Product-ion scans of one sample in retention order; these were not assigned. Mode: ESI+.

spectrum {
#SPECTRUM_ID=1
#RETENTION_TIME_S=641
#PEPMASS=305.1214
| m/z | Height |
| :-: | :-: |
| 126.9637 | 40 |
| 212.2378 | 50 |
| 302.1296 | 48 |
| 303.1061 | 33 |
| 303.1491 | 100 |
}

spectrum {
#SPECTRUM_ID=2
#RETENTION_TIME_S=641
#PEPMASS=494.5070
| m/z | Height |
| :-: | :-: |
| 149.1310 | 17 |
| 159.1414 | 21 |
| 226.9502 | 100 |
| 294.9384 | 20 |
| 311.1708 | 18 |
| 362.9193 | 29 |
| 424.8916 | 17 |
| 453.7803 | 20 |
| 491.2978 | 37 |
| 492.3145 | 17 |
| 492.3951 | 37 |
| 492.4312 | 29 |
| 492.5502 | 42 |
| 492.7851 | 17 |
}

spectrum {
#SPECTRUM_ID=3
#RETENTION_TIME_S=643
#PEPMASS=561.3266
| m/z | Height |
| :-: | :-: |
| 148.9825 | 12 |
| 158.9641 | 10 |
| 303.1051 | 12 |
| 426.1057 | 10 |
| 433.2892 | 11 |
| 439.2581 | 14 |
| 467.3707 | 10 |
| 469.3083 | 14 |
| 495.3671 | 11 |
| 529.3154 | 12 |
| 558.3620 | 27 |
| 559.3027 | 17 |
| 559.4313 | 100 |
| 561.3213 | 16 |
}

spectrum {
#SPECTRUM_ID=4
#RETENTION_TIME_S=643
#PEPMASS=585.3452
| m/z | Height |
| :-: | :-: |
| 158.9680 | 67 |
| 168.0525 | 70 |
| 199.0318 | 61 |
| 199.0964 | 67 |
| 206.1712 | 100 |
| 227.9473 | 65 |
| 233.1434 | 71 |
| 271.2411 | 90 |
| 379.9128 | 64 |
| 499.3206 | 68 |
| 533.4200 | 75 |
| 549.3823 | 74 |
| 582.3983 | 74 |
| 583.3345 | 75 |
}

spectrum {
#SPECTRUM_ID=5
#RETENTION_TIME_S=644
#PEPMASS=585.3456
| m/z | Height |
| :-: | :-: |
| 107.9655 | 85 |
| 158.9628 | 77 |
| 226.9496 | 81 |
| 243.9341 | 97 |
| 285.1610 | 87 |
| 380.8996 | 66 |
| 447.9076 | 99 |
| 454.3931 | 67 |
| 499.3033 | 62 |
| 582.4027 | 79 |
| 582.5924 | 100 |
| 582.8974 | 83 |
| 583.3456 | 82 |
| 583.4610 | 69 |
}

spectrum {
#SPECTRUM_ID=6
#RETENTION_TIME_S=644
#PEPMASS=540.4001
| m/z | Height |
| :-: | :-: |
| 121.0632 | 10 |
| 122.0960 | 18 |
| 265.9620 | 11 |
| 271.1515 | 60 |
| 272.1567 | 11 |
| 273.1542 | 8 |
| 293.1328 | 9 |
| 293.1897 | 9 |
| 397.2929 | 100 |
| 398.2960 | 13 |
| 399.2929 | 10 |
| 419.2717 | 8 |
| 537.6058 | 8 |
| 538.5923 | 8 |
}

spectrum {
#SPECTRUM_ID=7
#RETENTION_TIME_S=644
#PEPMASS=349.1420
| m/z | Height |
| :-: | :-: |
| 147.9954 | 38 |
| 218.1707 | 33 |
| 281.9079 | 28 |
| 309.2001 | 33 |
| 315.2011 | 30 |
| 331.1309 | 30 |
| 347.1314 | 29 |
| 347.1632 | 46 |
| 347.2531 | 100 |
}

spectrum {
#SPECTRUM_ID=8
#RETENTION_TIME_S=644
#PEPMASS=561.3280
| m/z | Height |
| :-: | :-: |
| 128.0393 | 15 |
| 200.1050 | 16 |
| 251.1625 | 14 |
| 265.9709 | 15 |
| 301.1814 | 14 |
| 333.1660 | 14 |
| 461.3199 | 21 |
| 492.7874 | 15 |
| 507.3408 | 13 |
| 547.3495 | 14 |
| 558.3683 | 48 |
| 559.3716 | 33 |
| 559.4321 | 100 |
| 561.3335 | 14 |
}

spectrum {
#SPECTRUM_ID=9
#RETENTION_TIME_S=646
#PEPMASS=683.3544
| m/z | Height |
| :-: | :-: |
| 111.0430 | 81 |
| 214.1344 | 100 |
| 379.9341 | 90 |
| 407.2695 | 73 |
| 408.9698 | 82 |
| 416.3704 | 95 |
| 461.3123 | 92 |
| 499.3738 | 79 |
| 614.3363 | 86 |
| 615.4810 | 81 |
| 616.4192 | 79 |
| 660.8205 | 81 |
| 680.3631 | 73 |
| 681.5194 | 97 |
}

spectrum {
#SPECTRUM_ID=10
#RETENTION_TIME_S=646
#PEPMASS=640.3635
| m/z | Height |
| :-: | :-: |
| 122.0980 | 69 |
| 221.1969 | 56 |
| 221.9729 | 53 |
| 226.9514 | 96 |
| 243.9450 | 58 |
| 252.8781 | 53 |
| 283.2642 | 82 |
| 419.9834 | 73 |
| 547.5276 | 54 |
| 592.0009 | 54 |
| 611.4301 | 57 |
| 637.4339 | 100 |
| 638.3680 | 78 |
| 638.4581 | 72 |
}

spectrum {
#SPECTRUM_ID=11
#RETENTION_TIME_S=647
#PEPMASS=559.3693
| m/z | Height |
| :-: | :-: |
| 155.0713 | 24 |
| 259.0795 | 22 |
| 265.1774 | 23 |
| 270.9742 | 22 |
| 290.2038 | 35 |
| 293.1362 | 23 |
| 376.2051 | 25 |
| 377.2054 | 24 |
| 420.8896 | 23 |
| 489.3720 | 25 |
| 523.4907 | 27 |
| 556.4270 | 22 |
| 557.4207 | 100 |
| 559.3669 | 38 |
}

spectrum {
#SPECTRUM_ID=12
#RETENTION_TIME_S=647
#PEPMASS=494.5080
| m/z | Height |
| :-: | :-: |
| 226.9491 | 100 |
| 251.1602 | 35 |
| 288.9273 | 46 |
| 308.8934 | 34 |
| 316.7939 | 33 |
| 318.7872 | 56 |
| 362.9292 | 36 |
| 363.7849 | 34 |
| 396.1958 | 41 |
| 426.2950 | 34 |
| 430.9217 | 35 |
| 455.3198 | 37 |
| 457.2493 | 45 |
| 492.5492 | 79 |
}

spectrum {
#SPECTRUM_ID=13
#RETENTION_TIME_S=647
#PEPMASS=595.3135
| m/z | Height |
| :-: | :-: |
| 173.0779 | 28 |
| 216.9213 | 30 |
| 276.2385 | 28 |
| 294.9445 | 28 |
| 397.2901 | 48 |
| 397.3178 | 36 |
| 407.3865 | 30 |
| 511.2085 | 32 |
| 519.4460 | 51 |
| 523.4269 | 29 |
| 525.2944 | 66 |
| 527.2851 | 28 |
| 593.4332 | 40 |
| 593.5055 | 100 |
}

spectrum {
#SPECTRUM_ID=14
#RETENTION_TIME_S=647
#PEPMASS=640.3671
| m/z | Height |
| :-: | :-: |
| 129.9947 | 60 |
| 226.9486 | 71 |
| 283.2592 | 100 |
| 300.9650 | 66 |
| 307.2451 | 60 |
| 370.8715 | 57 |
| 371.1551 | 99 |
| 430.9002 | 56 |
| 447.9077 | 72 |
| 570.3315 | 82 |
| 606.3543 | 66 |
| 620.6062 | 56 |
| 632.9997 | 70 |
| 637.3102 | 73 |
}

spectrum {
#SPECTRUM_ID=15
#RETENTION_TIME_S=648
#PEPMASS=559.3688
| m/z | Height |
| :-: | :-: |
| 158.9642 | 24 |
| 226.9636 | 29 |
| 290.2098 | 44 |
| 354.8996 | 30 |
| 419.2713 | 27 |
| 421.0780 | 26 |
| 422.8846 | 25 |
| 430.9132 | 25 |
| 432.2856 | 29 |
| 489.3568 | 29 |
| 536.4262 | 25 |
| 556.4299 | 25 |
| 557.3171 | 41 |
| 557.4205 | 100 |
}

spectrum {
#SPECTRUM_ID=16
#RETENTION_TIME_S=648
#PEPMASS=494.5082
| m/z | Height |
| :-: | :-: |
| 226.9488 | 81 |
| 229.0606 | 37 |
| 270.2465 | 37 |
| 317.1096 | 52 |
| 358.1544 | 36 |
| 362.9230 | 70 |
| 399.8005 | 44 |
| 455.3139 | 41 |
| 463.2772 | 43 |
| 491.4084 | 39 |
| 491.4457 | 56 |
| 492.2896 | 51 |
| 492.4459 | 38 |
| 492.5481 | 100 |
}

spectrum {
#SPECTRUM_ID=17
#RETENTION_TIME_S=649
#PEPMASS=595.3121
| m/z | Height |
| :-: | :-: |
| 158.9667 | 29 |
| 173.0862 | 27 |
| 216.9187 | 25 |
| 275.9016 | 30 |
| 341.2045 | 25 |
| 354.3015 | 28 |
| 397.2994 | 53 |
| 456.8416 | 27 |
| 499.3663 | 26 |
| 519.4500 | 47 |
| 524.8261 | 29 |
| 525.2871 | 37 |
| 593.4383 | 100 |
| 593.5150 | 68 |
}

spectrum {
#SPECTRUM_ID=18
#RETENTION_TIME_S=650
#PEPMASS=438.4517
| m/z | Height |
| :-: | :-: |
| 197.9755 | 35 |
| 241.0820 | 37 |
| 270.1518 | 40 |
| 301.2417 | 35 |
| 303.2515 | 35 |
| 357.1499 | 40 |
| 368.7792 | 39 |
| 371.1606 | 56 |
| 373.0826 | 38 |
| 383.1610 | 37 |
| 399.2104 | 35 |
| 435.2326 | 39 |
| 435.2978 | 42 |
| 435.3770 | 100 |
}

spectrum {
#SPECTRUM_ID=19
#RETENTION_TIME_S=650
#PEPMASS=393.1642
| m/z | Height |
| :-: | :-: |
| 137.1341 | 23 |
| 153.1253 | 26 |
| 191.1816 | 23 |
| 257.2162 | 30 |
| 279.1518 | 32 |
| 279.2617 | 24 |
| 309.1213 | 25 |
| 315.3159 | 30 |
| 323.1974 | 31 |
| 359.3568 | 28 |
| 391.2723 | 25 |
| 391.3170 | 100 |
}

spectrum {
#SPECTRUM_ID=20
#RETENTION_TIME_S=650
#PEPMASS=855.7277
| m/z | Height |
| :-: | :-: |
| 226.9514 | 13 |
| 362.9207 | 6 |
| 430.9127 | 12 |
| 433.3371 | 8 |
| 438.5014 | 15 |
| 439.5120 | 9 |
| 441.2953 | 100 |
| 442.2971 | 23 |
| 590.4788 | 4 |
| 601.5342 | 4 |
| 757.5954 | 14 |
| 758.5909 | 5 |
| 824.0576 | 6 |
| 853.5656 | 6 |
}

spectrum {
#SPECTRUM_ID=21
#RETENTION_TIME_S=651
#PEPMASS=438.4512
| m/z | Height |
| :-: | :-: |
| 165.0125 | 38 |
| 204.0995 | 40 |
| 232.9816 | 38 |
| 300.9683 | 54 |
| 301.1802 | 100 |
| 336.2406 | 47 |
| 371.1644 | 75 |
| 373.2239 | 46 |
| 391.1307 | 39 |
| 424.3826 | 44 |
| 435.2368 | 69 |
| 435.3859 | 60 |
| 436.4896 | 48 |
| 438.4509 | 46 |
}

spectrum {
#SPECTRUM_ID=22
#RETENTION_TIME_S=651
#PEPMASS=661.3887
| m/z | Height |
| :-: | :-: |
| 129.9901 | 61 |
| 139.1144 | 61 |
| 158.9605 | 60 |
| 162.0585 | 64 |
| 211.1288 | 68 |
| 252.8794 | 61 |
| 301.1961 | 65 |
| 325.0665 | 60 |
| 403.2844 | 68 |
| 411.9248 | 61 |
| 483.2772 | 61 |
| 524.8342 | 100 |
| 525.8359 | 61 |
| 593.3425 | 86 |
}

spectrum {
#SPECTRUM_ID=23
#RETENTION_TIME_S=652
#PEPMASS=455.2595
| m/z | Height |
| :-: | :-: |
| 137.1151 | 10 |
| 200.2322 | 13 |
| 226.2532 | 14 |
| 245.1080 | 15 |
| 271.2838 | 11 |
| 289.1808 | 15 |
| 359.2992 | 11 |
| 363.9417 | 11 |
| 413.2731 | 11 |
| 452.3037 | 11 |
| 452.4770 | 100 |
| 453.2985 | 15 |
| 453.3502 | 16 |
| 453.4847 | 47 |
}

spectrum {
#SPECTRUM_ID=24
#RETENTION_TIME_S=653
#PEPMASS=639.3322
| m/z | Height |
| :-: | :-: |
| 185.1292 | 36 |
| 226.9478 | 94 |
| 232.9915 | 36 |
| 243.1743 | 38 |
| 265.9716 | 46 |
| 283.2639 | 100 |
| 311.2919 | 39 |
| 369.8986 | 44 |
| 408.1455 | 37 |
| 569.3107 | 39 |
| 574.4345 | 39 |
| 621.3792 | 54 |
| 637.3553 | 50 |
| 637.4606 | 42 |
}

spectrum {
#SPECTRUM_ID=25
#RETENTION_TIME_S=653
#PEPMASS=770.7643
| m/z | Height |
| :-: | :-: |
| 158.9645 | 10 |
| 226.9503 | 100 |
| 235.0308 | 9 |
| 336.9331 | 10 |
| 362.9204 | 22 |
| 363.9341 | 9 |
| 430.9120 | 23 |
| 430.9563 | 10 |
| 498.9025 | 35 |
| 554.8757 | 9 |
| 566.8904 | 17 |
| 603.4568 | 13 |
| 634.8747 | 15 |
| 702.8748 | 15 |
}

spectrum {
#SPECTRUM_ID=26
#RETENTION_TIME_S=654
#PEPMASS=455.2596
| m/z | Height |
| :-: | :-: |
| 97.1041 | 12 |
| 227.2568 | 13 |
| 284.1747 | 13 |
| 302.1774 | 13 |
| 371.2122 | 17 |
| 393.2582 | 14 |
| 414.6548 | 14 |
| 416.0456 | 12 |
| 452.2083 | 12 |
| 452.4818 | 100 |
| 453.2052 | 17 |
| 453.2431 | 15 |
| 453.3010 | 23 |
| 453.4843 | 72 |
}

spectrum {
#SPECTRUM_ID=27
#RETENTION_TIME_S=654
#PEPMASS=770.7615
| m/z | Height |
| :-: | :-: |
| 158.9632 | 24 |
| 226.9499 | 100 |
| 227.9502 | 35 |
| 257.1101 | 16 |
| 348.1629 | 16 |
| 351.2138 | 16 |
| 362.9212 | 33 |
| 430.9115 | 18 |
| 450.8300 | 15 |
| 498.8990 | 40 |
| 566.8859 | 32 |
| 634.8649 | 23 |
| 702.8570 | 16 |
| 766.5156 | 19 |
}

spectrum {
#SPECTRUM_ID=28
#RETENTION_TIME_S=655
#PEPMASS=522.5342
| m/z | Height |
| :-: | :-: |
| 129.0005 | 37 |
| 167.0840 | 30 |
| 173.0804 | 32 |
| 216.9218 | 32 |
| 320.8827 | 34 |
| 441.2945 | 68 |
| 442.3244 | 45 |
| 451.8571 | 32 |
| 453.2921 | 37 |
| 455.3081 | 58 |
| 474.8380 | 31 |
| 481.5143 | 34 |
| 518.8500 | 30 |
| 520.5752 | 100 |
}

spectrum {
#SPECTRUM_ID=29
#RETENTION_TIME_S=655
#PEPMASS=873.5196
| m/z | Height |
| :-: | :-: |
| 226.9506 | 56 |
| 430.9145 | 16 |
| 438.5015 | 24 |
| 439.5059 | 15 |
| 441.2973 | 100 |
| 442.2975 | 34 |
| 454.4985 | 13 |
| 455.3121 | 72 |
| 456.3129 | 35 |
| 457.3049 | 17 |
| 533.2723 | 12 |
| 594.2809 | 19 |
| 869.6143 | 17 |
| 871.5775 | 13 |
}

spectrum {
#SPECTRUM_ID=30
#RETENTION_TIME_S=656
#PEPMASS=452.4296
| m/z | Height |
| :-: | :-: |
| 200.2043 | 72 |
| 213.0502 | 87 |
| 230.2467 | 87 |
| 253.1729 | 77 |
| 256.2658 | 77 |
| 258.2796 | 72 |
| 265.9590 | 72 |
| 317.2156 | 72 |
| 367.1452 | 85 |
| 367.3206 | 98 |
| 413.2670 | 100 |
| 419.2464 | 89 |
| 449.4335 | 89 |
| 450.3873 | 80 |
}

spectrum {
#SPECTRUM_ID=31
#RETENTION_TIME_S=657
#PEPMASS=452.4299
| m/z | Height |
| :-: | :-: |
| 187.1454 | 48 |
| 200.2020 | 100 |
| 220.9315 | 52 |
| 247.1034 | 50 |
| 254.2858 | 53 |
| 256.2612 | 73 |
| 298.3104 | 62 |
| 316.9930 | 47 |
| 321.8648 | 51 |
| 357.1540 | 55 |
| 371.1714 | 50 |
| 395.2034 | 57 |
| 419.2473 | 67 |
| 450.2447 | 62 |
}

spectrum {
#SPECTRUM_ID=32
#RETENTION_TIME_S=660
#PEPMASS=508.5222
| m/z | Height |
| :-: | :-: |
| 48.9072 | 19 |
| 226.9507 | 35 |
| 265.9624 | 22 |
| 287.9815 | 18 |
| 371.1655 | 24 |
| 438.2409 | 22 |
| 441.2972 | 100 |
| 442.3021 | 57 |
| 471.0923 | 22 |
| 471.8039 | 18 |
| 505.2193 | 22 |
| 505.3268 | 22 |
| 506.4180 | 31 |
| 506.5630 | 37 |
}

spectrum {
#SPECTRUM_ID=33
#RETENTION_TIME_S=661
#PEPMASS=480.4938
| m/z | Height |
| :-: | :-: |
| 131.0084 | 19 |
| 149.0167 | 26 |
| 158.9632 | 15 |
| 205.1043 | 14 |
| 256.3072 | 13 |
| 326.0576 | 15 |
| 345.9062 | 17 |
| 439.0377 | 14 |
| 439.3421 | 14 |
| 439.9804 | 13 |
| 441.2957 | 100 |
| 442.2980 | 14 |
| 443.2208 | 16 |
| 477.2995 | 14 |
}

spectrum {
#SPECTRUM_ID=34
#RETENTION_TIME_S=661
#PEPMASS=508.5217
| m/z | Height |
| :-: | :-: |
| 171.0658 | 36 |
| 232.9736 | 34 |
| 243.1373 | 33 |
| 284.2977 | 60 |
| 320.1672 | 34 |
| 366.9127 | 35 |
| 437.2445 | 32 |
| 438.2251 | 34 |
| 440.1724 | 34 |
| 441.2985 | 100 |
| 443.2992 | 31 |
| 492.5486 | 44 |
| 506.3170 | 33 |
| 506.5680 | 46 |
}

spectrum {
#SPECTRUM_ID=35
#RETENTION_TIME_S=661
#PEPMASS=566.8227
| m/z | Height |
| :-: | :-: |
| 90.9751 | 19 |
| 136.1106 | 27 |
| 158.9640 | 90 |
| 184.8926 | 21 |
| 226.9504 | 66 |
| 268.3036 | 16 |
| 294.9391 | 19 |
| 362.9262 | 100 |
| 430.9109 | 38 |
| 493.5493 | 16 |
| 503.4066 | 17 |
| 520.5723 | 23 |
| 527.4238 | 30 |
| 564.3476 | 21 |
}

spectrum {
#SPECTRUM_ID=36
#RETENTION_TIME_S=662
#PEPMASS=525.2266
| m/z | Height |
| :-: | :-: |
| 94.0659 | 18 |
| 123.0772 | 21 |
| 163.1471 | 44 |
| 184.8912 | 30 |
| 236.1458 | 18 |
| 254.3139 | 18 |
| 270.3280 | 22 |
| 313.2696 | 20 |
| 441.2751 | 21 |
| 455.3076 | 90 |
| 456.3154 | 38 |
| 522.6004 | 100 |
| 523.2841 | 50 |
| 523.5957 | 54 |
}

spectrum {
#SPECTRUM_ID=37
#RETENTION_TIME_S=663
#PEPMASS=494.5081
| m/z | Height |
| :-: | :-: |
| 138.0252 | 7 |
| 226.9492 | 56 |
| 270.3198 | 11 |
| 281.1474 | 7 |
| 331.2295 | 7 |
| 336.8770 | 7 |
| 362.9298 | 8 |
| 430.9072 | 10 |
| 436.4918 | 8 |
| 452.4901 | 7 |
| 455.3100 | 100 |
| 456.3150 | 25 |
| 492.3559 | 11 |
| 492.5438 | 14 |
}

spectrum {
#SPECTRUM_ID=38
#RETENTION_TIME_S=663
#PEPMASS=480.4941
| m/z | Height |
| :-: | :-: |
| 141.1635 | 22 |
| 149.0238 | 38 |
| 161.1277 | 19 |
| 198.2242 | 19 |
| 256.3005 | 23 |
| 289.1774 | 33 |
| 433.3327 | 21 |
| 434.3281 | 19 |
| 441.2951 | 100 |
| 442.2967 | 60 |
| 443.2914 | 22 |
| 456.3304 | 20 |
| 461.4553 | 19 |
| 477.3104 | 25 |
}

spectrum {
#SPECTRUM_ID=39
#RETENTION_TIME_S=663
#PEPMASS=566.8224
| m/z | Height |
| :-: | :-: |
| 137.1128 | 14 |
| 158.9630 | 95 |
| 226.9486 | 65 |
| 254.0407 | 16 |
| 283.0522 | 18 |
| 294.9355 | 32 |
| 362.9237 | 100 |
| 430.9085 | 58 |
| 492.5484 | 15 |
| 529.4478 | 16 |
| 532.8411 | 16 |
| 564.3834 | 15 |
| 564.6151 | 23 |
| 565.3139 | 24 |
}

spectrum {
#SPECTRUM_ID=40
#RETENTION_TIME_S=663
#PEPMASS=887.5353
| m/z | Height |
| :-: | :-: |
| 158.9658 | 6 |
| 226.9523 | 20 |
| 329.1795 | 6 |
| 441.2965 | 9 |
| 454.4885 | 11 |
| 455.3111 | 100 |
| 456.3131 | 56 |
| 470.3030 | 9 |
| 559.4218 | 6 |
| 783.6117 | 7 |
| 816.5308 | 7 |
| 884.6899 | 6 |
| 885.6008 | 6 |
| 885.7126 | 10 |
}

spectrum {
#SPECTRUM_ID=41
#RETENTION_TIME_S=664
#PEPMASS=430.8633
| m/z | Height |
| :-: | :-: |
| 105.0705 | 10 |
| 149.0209 | 20 |
| 158.9622 | 24 |
| 167.0353 | 10 |
| 184.8898 | 13 |
| 226.9507 | 100 |
| 265.1741 | 11 |
| 299.1624 | 9 |
| 311.2846 | 9 |
| 362.9185 | 12 |
| 428.3349 | 10 |
| 429.1703 | 12 |
| 429.2784 | 11 |
| 429.3141 | 19 |
}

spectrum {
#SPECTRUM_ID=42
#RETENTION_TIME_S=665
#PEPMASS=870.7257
| m/z | Height |
| :-: | :-: |
| 226.9511 | 44 |
| 252.8879 | 10 |
| 362.9239 | 11 |
| 430.9083 | 10 |
| 438.4991 | 100 |
| 439.5061 | 21 |
| 440.5055 | 22 |
| 441.2948 | 73 |
| 442.2992 | 18 |
| 443.2978 | 13 |
| 455.3114 | 73 |
| 456.3150 | 19 |
| 457.3195 | 10 |
| 594.2866 | 13 |
}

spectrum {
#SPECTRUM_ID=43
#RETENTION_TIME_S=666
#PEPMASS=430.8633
| m/z | Height |
| :-: | :-: |
| 127.1525 | 6 |
| 141.1594 | 4 |
| 149.0248 | 10 |
| 158.9641 | 19 |
| 190.0940 | 4 |
| 208.1481 | 6 |
| 226.9516 | 100 |
| 227.9545 | 7 |
| 244.0760 | 5 |
| 255.9769 | 4 |
| 294.9425 | 8 |
| 320.8702 | 7 |
| 429.1801 | 5 |
| 429.3159 | 16 |
}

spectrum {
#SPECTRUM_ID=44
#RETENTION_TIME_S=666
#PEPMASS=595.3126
| m/z | Height |
| :-: | :-: |
| 185.8902 | 56 |
| 229.0069 | 51 |
| 232.1521 | 61 |
| 320.8604 | 100 |
| 322.3115 | 54 |
| 391.9119 | 62 |
| 451.3393 | 50 |
| 455.3172 | 57 |
| 460.1786 | 49 |
| 525.2850 | 91 |
| 576.4226 | 56 |
| 592.3940 | 78 |
| 593.4003 | 68 |
| 593.5162 | 66 |
}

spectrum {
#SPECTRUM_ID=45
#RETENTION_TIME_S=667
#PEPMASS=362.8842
| m/z | Height |
| :-: | :-: |
| 90.9749 | 6 |
| 149.0211 | 6 |
| 158.9631 | 72 |
| 159.9647 | 8 |
| 226.9518 | 100 |
| 227.0032 | 7 |
| 228.9493 | 6 |
| 347.2448 | 7 |
| 360.1577 | 9 |
| 360.2937 | 6 |
| 361.1107 | 10 |
| 361.1483 | 16 |
| 361.2296 | 20 |
| 361.2712 | 7 |
}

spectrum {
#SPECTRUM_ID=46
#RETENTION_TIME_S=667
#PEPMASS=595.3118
| m/z | Height |
| :-: | :-: |
| 158.9668 | 55 |
| 173.0840 | 37 |
| 184.1150 | 37 |
| 226.9552 | 37 |
| 232.0947 | 38 |
| 252.8808 | 61 |
| 388.9400 | 42 |
| 494.5597 | 39 |
| 508.3985 | 43 |
| 525.2839 | 100 |
| 526.2889 | 40 |
| 592.4154 | 48 |
| 592.6364 | 38 |
| 593.4053 | 49 |
}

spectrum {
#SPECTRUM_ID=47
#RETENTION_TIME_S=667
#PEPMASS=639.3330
| m/z | Height |
| :-: | :-: |
| 182.9640 | 66 |
| 191.1408 | 57 |
| 200.9504 | 60 |
| 224.1374 | 61 |
| 255.2296 | 57 |
| 272.1871 | 63 |
| 283.2646 | 74 |
| 301.1873 | 60 |
| 302.9786 | 59 |
| 313.2074 | 63 |
| 441.2978 | 57 |
| 443.3189 | 80 |
| 569.3086 | 98 |
| 595.4951 | 100 |
}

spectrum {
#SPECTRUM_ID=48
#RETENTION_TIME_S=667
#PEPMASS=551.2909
| m/z | Height |
| :-: | :-: |
| 121.0646 | 38 |
| 122.0952 | 100 |
| 185.1288 | 35 |
| 249.8481 | 29 |
| 259.1191 | 31 |
| 262.1739 | 33 |
| 265.9620 | 30 |
| 271.1505 | 85 |
| 271.1803 | 48 |
| 481.2595 | 68 |
| 482.2692 | 76 |
| 503.2464 | 37 |
| 548.4653 | 39 |
| 549.2500 | 32 |
}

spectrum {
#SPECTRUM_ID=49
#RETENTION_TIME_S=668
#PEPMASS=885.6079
| m/z | Height |
| :-: | :-: |
| 159.1169 | 10 |
| 226.9540 | 13 |
| 227.2004 | 10 |
| 329.1632 | 10 |
| 403.3423 | 11 |
| 450.3764 | 10 |
| 454.4963 | 13 |
| 455.3116 | 100 |
| 456.3204 | 12 |
| 457.3138 | 14 |
| 494.5703 | 13 |
| 540.9072 | 10 |
| 882.7772 | 23 |
| 883.5647 | 10 |
}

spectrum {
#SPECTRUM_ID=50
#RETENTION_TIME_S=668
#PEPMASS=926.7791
| m/z | Height |
| :-: | :-: |
| 135.0409 | 7 |
| 158.9603 | 10 |
| 226.9511 | 19 |
| 265.9612 | 13 |
| 382.1462 | 7 |
| 494.5646 | 100 |
| 495.5673 | 45 |
| 496.5686 | 12 |
| 508.5780 | 18 |
| 533.3860 | 7 |
| 566.8834 | 8 |
| 573.4841 | 7 |
| 859.7003 | 7 |
| 923.6555 | 10 |
}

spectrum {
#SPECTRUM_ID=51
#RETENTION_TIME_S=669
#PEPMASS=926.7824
| m/z | Height |
| :-: | :-: |
| 158.9676 | 7 |
| 226.9485 | 13 |
| 227.9573 | 6 |
| 304.9925 | 7 |
| 430.9081 | 8 |
| 480.5689 | 6 |
| 494.5653 | 100 |
| 495.5657 | 25 |
| 496.5712 | 7 |
| 509.5811 | 13 |
| 534.3716 | 6 |
| 719.8557 | 6 |
| 859.5146 | 7 |
| 860.5564 | 7 |
}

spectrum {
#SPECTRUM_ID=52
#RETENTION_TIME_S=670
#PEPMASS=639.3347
| m/z | Height |
| :-: | :-: |
| 153.0875 | 39 |
| 218.9177 | 40 |
| 226.9502 | 50 |
| 283.2577 | 82 |
| 325.1873 | 40 |
| 362.1875 | 67 |
| 363.1913 | 42 |
| 553.3002 | 58 |
| 569.3048 | 66 |
| 570.3090 | 42 |
| 609.4915 | 49 |
| 636.5077 | 100 |
| 637.5064 | 71 |
| 637.5644 | 43 |
}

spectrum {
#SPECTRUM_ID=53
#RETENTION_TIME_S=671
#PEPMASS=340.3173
| m/z | Height |
| :-: | :-: |
| 103.0975 | 57 |
| 128.1051 | 46 |
| 135.0009 | 41 |
| 187.0551 | 38 |
| 201.2077 | 53 |
| 268.2905 | 52 |
| 271.0677 | 38 |
| 271.1281 | 43 |
| 273.1508 | 100 |
| 301.1482 | 43 |
| 323.1812 | 52 |
| 325.9749 | 51 |
| 327.1794 | 49 |
| 338.1677 | 53 |
}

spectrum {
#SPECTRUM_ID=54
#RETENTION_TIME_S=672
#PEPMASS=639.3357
| m/z | Height |
| :-: | :-: |
| 226.9494 | 79 |
| 242.9295 | 40 |
| 282.2364 | 40 |
| 283.2601 | 54 |
| 284.2589 | 42 |
| 311.2952 | 60 |
| 362.2003 | 43 |
| 362.9265 | 100 |
| 569.3105 | 60 |
| 596.4639 | 43 |
| 605.4160 | 52 |
| 636.4554 | 46 |
| 636.5139 | 75 |
| 637.5128 | 50 |
}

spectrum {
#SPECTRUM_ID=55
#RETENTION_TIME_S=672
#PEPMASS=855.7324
| m/z | Height |
| :-: | :-: |
| 226.9512 | 96 |
| 243.9347 | 26 |
| 253.0733 | 26 |
| 438.5002 | 92 |
| 441.2967 | 57 |
| 461.3540 | 37 |
| 494.5641 | 33 |
| 533.3859 | 27 |
| 551.5046 | 47 |
| 645.4998 | 29 |
| 715.5751 | 36 |
| 755.5825 | 31 |
| 757.5882 | 100 |
| 758.5833 | 38 |
}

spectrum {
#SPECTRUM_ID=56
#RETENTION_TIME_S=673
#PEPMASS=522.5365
| m/z | Height |
| :-: | :-: |
| 119.0907 | 36 |
| 135.0013 | 31 |
| 265.9628 | 34 |
| 283.1872 | 31 |
| 301.1729 | 30 |
| 320.8600 | 42 |
| 337.8540 | 31 |
| 391.2146 | 33 |
| 455.3103 | 59 |
| 485.2885 | 44 |
| 488.8409 | 35 |
| 520.2649 | 32 |
| 520.3727 | 38 |
| 520.5767 | 100 |
}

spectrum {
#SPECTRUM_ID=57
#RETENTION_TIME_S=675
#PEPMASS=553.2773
| m/z | Height |
| :-: | :-: |
| 122.0959 | 9 |
| 172.0170 | 6 |
| 277.1884 | 5 |
| 431.6688 | 7 |
| 441.2151 | 20 |
| 497.2776 | 100 |
| 498.2830 | 31 |
| 499.2827 | 8 |
| 515.2943 | 5 |
| 541.3352 | 6 |
| 550.4793 | 8 |
| 550.6246 | 13 |
| 551.3542 | 72 |
| 551.6343 | 8 |
}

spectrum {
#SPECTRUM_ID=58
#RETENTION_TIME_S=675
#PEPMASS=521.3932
| m/z | Height |
| :-: | :-: |
| 239.1393 | 52 |
| 268.3035 | 61 |
| 271.9595 | 55 |
| 289.1777 | 53 |
| 349.1776 | 53 |
| 385.1778 | 72 |
| 388.8543 | 72 |
| 455.3103 | 100 |
| 477.3385 | 54 |
| 485.7813 | 59 |
| 518.3647 | 74 |
| 518.4815 | 55 |
| 518.5622 | 68 |
| 519.5632 | 71 |
}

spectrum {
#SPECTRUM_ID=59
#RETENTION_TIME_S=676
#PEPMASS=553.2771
| m/z | Height |
| :-: | :-: |
| 149.1283 | 9 |
| 176.1197 | 9 |
| 256.2687 | 9 |
| 265.9628 | 10 |
| 282.3141 | 9 |
| 287.1422 | 10 |
| 441.2148 | 21 |
| 497.2782 | 89 |
| 498.2811 | 25 |
| 499.2807 | 12 |
| 550.6234 | 40 |
| 551.3549 | 100 |
| 551.4728 | 9 |
| 551.6284 | 15 |
}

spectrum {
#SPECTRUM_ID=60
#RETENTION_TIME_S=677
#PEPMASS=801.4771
| m/z | Height |
| :-: | :-: |
| 158.9614 | 40 |
| 162.9462 | 28 |
| 226.9510 | 78 |
| 254.8819 | 31 |
| 271.0806 | 28 |
| 275.1283 | 28 |
| 300.3196 | 30 |
| 430.9101 | 40 |
| 529.0314 | 28 |
| 713.4150 | 30 |
| 798.5660 | 46 |
| 799.4765 | 55 |
| 799.5606 | 100 |
| 799.6701 | 61 |
}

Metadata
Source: Cyanobacteria
MS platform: maXis
Preparation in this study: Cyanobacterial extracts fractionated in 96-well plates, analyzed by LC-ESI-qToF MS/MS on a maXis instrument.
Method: LC-ESI-qToF MS/MS, maXis
Study: Cyanobacteria
